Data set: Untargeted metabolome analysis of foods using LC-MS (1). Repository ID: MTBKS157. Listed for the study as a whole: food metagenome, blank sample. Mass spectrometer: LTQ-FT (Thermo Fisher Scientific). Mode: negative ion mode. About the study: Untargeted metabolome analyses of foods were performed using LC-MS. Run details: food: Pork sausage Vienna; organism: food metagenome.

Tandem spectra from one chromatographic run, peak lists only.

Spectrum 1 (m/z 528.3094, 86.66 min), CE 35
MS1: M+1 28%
224.0657 / 21, 259.3182 / 88, 303.2679 / 712, 331.3140 / 999

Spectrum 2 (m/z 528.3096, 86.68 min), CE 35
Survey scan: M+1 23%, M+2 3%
303.2830 / 529, 331.3145 / 999

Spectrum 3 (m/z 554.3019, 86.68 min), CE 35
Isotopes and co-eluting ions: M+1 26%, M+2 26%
504.3470 / 999

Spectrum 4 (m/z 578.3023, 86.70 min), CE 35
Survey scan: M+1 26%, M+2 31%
528.3369 / 999, 542.3301 / 25

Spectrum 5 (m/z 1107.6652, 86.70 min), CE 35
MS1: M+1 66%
588.4652 / 812, 863.1871 / 999, 1039.1982 / 307, 1086.7914 / 371, 1089.3914 / 909

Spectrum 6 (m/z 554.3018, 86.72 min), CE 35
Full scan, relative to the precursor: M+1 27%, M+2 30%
504.3442 / 999

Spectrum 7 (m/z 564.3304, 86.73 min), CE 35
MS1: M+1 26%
504.5217 / 150, 505.3028 / 999, 506.3384 / 369

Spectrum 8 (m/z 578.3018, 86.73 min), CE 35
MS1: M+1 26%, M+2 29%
528.3394 / 999

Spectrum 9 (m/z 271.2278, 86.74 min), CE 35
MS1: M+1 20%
98.9988 / 26, 153.1276 / 25, 183.0599 / 24, 225.2745 / 557, 253.2868 / 999

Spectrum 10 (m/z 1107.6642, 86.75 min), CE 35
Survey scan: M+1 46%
540.1888 / 398, 745.2146 / 685, 1048.7115 / 327, 1087.1079 / 999

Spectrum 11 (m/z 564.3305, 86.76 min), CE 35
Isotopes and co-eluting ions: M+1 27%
504.5447 / 210, 505.3873 / 999, 506.3535 / 618

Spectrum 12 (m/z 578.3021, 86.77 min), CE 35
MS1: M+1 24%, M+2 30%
528.3422 / 999

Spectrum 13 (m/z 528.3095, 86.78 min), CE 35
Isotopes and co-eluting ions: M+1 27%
303.3043 / 334, 304.3761 / 68, 331.3103 / 999, 332.3128 / 240

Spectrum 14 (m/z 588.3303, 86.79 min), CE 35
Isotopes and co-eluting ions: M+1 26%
528.3503 / 86, 529.3891 / 999, 530.3405 / 206

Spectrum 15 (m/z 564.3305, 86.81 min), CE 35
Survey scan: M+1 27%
279.3120 / 28, 504.3495 / 999

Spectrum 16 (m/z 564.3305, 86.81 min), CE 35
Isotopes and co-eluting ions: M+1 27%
504.3550 / 999, 505.3439 / 96

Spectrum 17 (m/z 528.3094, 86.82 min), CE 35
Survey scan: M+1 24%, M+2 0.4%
259.2648 / 25, 303.3016 / 266, 331.3251 / 999, 332.2829 / 245

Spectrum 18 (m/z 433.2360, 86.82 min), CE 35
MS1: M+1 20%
152.8963 / 999, 171.0458 / 57, 415.3187 / 39

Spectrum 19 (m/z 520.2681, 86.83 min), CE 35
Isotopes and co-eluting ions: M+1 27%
152.9708 / 35, 415.3817 / 24, 433.2961 / 999, 434.3973 / 464

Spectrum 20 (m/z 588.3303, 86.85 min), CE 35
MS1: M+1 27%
528.3317 / 999

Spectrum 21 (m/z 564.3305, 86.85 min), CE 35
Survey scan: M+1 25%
279.3307 / 24, 504.3157 / 999

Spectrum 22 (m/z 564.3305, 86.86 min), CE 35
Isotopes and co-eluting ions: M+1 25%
504.3535 / 999, 505.3757 / 184

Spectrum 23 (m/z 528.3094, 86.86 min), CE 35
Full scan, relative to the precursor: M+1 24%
259.2980 / 26, 287.3263 / 35, 303.3134 / 230, 304.3809 / 65, 331.3145 / 999,
332.2857 / 329

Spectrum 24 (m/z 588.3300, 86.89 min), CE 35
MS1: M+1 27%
528.3080 / 999

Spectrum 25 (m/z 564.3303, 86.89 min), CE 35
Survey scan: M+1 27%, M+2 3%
279.3173 / 20, 504.3430 / 999

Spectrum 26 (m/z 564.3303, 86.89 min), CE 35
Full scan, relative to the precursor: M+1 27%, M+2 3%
504.3141 / 999, 505.2991 / 210

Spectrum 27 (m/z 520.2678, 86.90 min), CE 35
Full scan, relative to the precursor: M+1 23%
153.0171 / 39, 415.3134 / 21, 433.2862 / 999, 434.2903 / 422

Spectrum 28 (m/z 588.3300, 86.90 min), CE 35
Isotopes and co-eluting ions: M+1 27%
529.2745 / 999, 530.3463 / 325

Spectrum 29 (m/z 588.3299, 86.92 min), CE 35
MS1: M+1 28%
528.3273 / 999

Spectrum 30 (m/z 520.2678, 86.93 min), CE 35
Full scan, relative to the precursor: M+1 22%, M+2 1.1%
153.0162 / 36, 415.4002 / 22, 433.2961 / 999, 434.2743 / 306

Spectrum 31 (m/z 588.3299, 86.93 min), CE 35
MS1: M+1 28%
528.5710 / 149, 529.4089 / 999, 530.4308 / 278

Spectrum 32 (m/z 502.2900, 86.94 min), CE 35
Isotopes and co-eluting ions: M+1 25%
305.3108 / 999

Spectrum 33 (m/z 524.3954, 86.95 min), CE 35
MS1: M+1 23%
223.1719 / 56, 225.1258 / 78, 240.9712 / 46, 335.3920 / 999, 410.9942 / 42,
412.1716 / 38, 413.0321 / 80, 419.4382 / 58, 430.0267 / 68, 435.3649 / 65,
437.3688 / 919, 448.3817 / 33, 450.3482 / 31, 456.3773 / 48, 464.4495 / 212,
468.3794 / 74, 470.2578 / 108, 478.3550 / 164, 481.3700 / 64, 486.3563 / 231,
488.1638 / 654, 489.3622 / 33, 493.1782 / 38, 495.4085 / 48, 506.2800 / 162,
507.4531 / 74, 509.0309 / 47, 510.2592 / 150

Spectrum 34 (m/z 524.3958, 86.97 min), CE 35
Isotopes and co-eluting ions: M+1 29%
152.9145 / 71, 176.9834 / 36, 200.8394 / 62, 253.0676 / 105, 275.2216 / 28,
284.0946 / 34, 329.0543 / 37, 335.3171 / 650, 353.2942 / 58, 392.1483 / 43,
420.3755 / 38, 437.2674 / 999, 448.1978 / 58, 450.2343 / 207, 458.2310 / 51,
464.2806 / 95, 468.6686 / 34, 470.1060 / 87, 473.3149 / 61, 478.4588 / 145,
480.3020 / 37, 481.3610 / 29, 486.1245 / 394, 488.0787 / 492, 488.7331 / 41,
497.0150 / 42, 506.4548 / 211, 510.3207 / 97

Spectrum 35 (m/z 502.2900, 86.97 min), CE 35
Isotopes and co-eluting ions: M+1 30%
261.2551 / 24, 305.3705 / 999

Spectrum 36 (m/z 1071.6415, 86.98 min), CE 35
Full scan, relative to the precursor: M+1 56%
520.2430 / 431, 528.4072 / 999, 542.3722 / 98, 753.2814 / 60, 966.4310 / 22,
983.8281 / 50, 985.5483 / 85, 1024.5851 / 46, 1056.0452 / 80

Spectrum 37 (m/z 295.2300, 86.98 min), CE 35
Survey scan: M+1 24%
113.0127 / 56, 169.1161 / 34, 171.1305 / 90, 179.1694 / 262, 181.1929 / 52,
183.0949 / 71, 195.1757 / 384, 251.3173 / 150, 277.2493 / 999

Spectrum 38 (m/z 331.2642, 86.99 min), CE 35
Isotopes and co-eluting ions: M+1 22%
167.0206 / 20, 169.9942 / 29, 197.1265 / 36, 211.0503 / 29, 229.1095 / 25,
233.2213 / 512, 268.1971 / 90, 271.2400 / 37, 285.2595 / 33, 289.3370 / 34,
313.3472 / 999, 316.3338 / 42, 317.1219 / 21, 331.2630 / 40

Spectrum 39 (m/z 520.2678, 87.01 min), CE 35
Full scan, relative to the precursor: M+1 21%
152.9953 / 26, 415.3062 / 24, 433.2892 / 999

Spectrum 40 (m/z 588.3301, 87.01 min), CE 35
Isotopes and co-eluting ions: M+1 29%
528.3452 / 999, 529.3165 / 64

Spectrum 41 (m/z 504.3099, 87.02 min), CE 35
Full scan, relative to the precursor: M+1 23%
242.1664 / 21, 279.2582 / 999, 306.2535 / 31, 307.2842 / 28, 468.2546 / 59

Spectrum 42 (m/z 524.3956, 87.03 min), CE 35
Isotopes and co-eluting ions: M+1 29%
183.8628 / 43, 199.1686 / 64, 233.8034 / 65, 244.9410 / 126, 296.2888 / 78,
311.2289 / 36, 370.7903 / 45, 375.3652 / 167, 393.4248 / 62, 400.3269 / 45,
412.1604 / 101, 437.3601 / 999, 450.4141 / 110, 455.5530 / 162, 462.3130 / 52,
464.5412 / 272, 468.8403 / 146, 478.5333 / 114, 484.4432 / 53, 486.2139 / 279,
488.2377 / 644, 489.2073 / 81, 493.2465 / 93, 494.4722 / 122, 506.4055 / 122,
507.1323 / 74, 508.8715 / 75, 510.1578 / 33

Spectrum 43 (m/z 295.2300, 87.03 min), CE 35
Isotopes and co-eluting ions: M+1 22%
112.9919 / 51, 169.1292 / 25, 171.1301 / 45, 179.0755 / 255, 181.1812 / 35,
183.2077 / 30, 195.1061 / 479, 197.1436 / 20, 277.3125 / 999

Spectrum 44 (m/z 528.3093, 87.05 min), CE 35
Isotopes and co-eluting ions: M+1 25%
303.3741 / 197, 331.2971 / 999

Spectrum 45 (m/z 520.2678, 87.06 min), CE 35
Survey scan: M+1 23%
152.9739 / 37, 433.2469 / 999

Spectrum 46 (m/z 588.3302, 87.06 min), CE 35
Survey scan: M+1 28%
528.3519 / 999, 529.3412 / 89

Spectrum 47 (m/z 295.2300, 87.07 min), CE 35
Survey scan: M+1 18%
112.9372 / 42, 169.1546 / 26, 171.1171 / 84, 179.1922 / 263, 181.0879 / 59,
183.0879 / 36, 195.0736 / 527, 251.2422 / 158, 253.1567 / 20, 277.2403 / 999

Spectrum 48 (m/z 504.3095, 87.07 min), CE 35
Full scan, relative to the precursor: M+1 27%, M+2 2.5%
279.2249 / 999, 306.2696 / 26, 468.1475 / 77

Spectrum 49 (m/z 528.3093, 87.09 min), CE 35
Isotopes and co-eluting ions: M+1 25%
259.2146 / 27, 287.3297 / 38, 303.2725 / 210, 331.3065 / 999

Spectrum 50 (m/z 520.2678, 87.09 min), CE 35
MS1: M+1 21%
152.9103 / 33, 433.2872 / 999

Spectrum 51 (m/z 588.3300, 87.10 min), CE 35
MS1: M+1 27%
528.3531 / 999, 529.3126 / 64
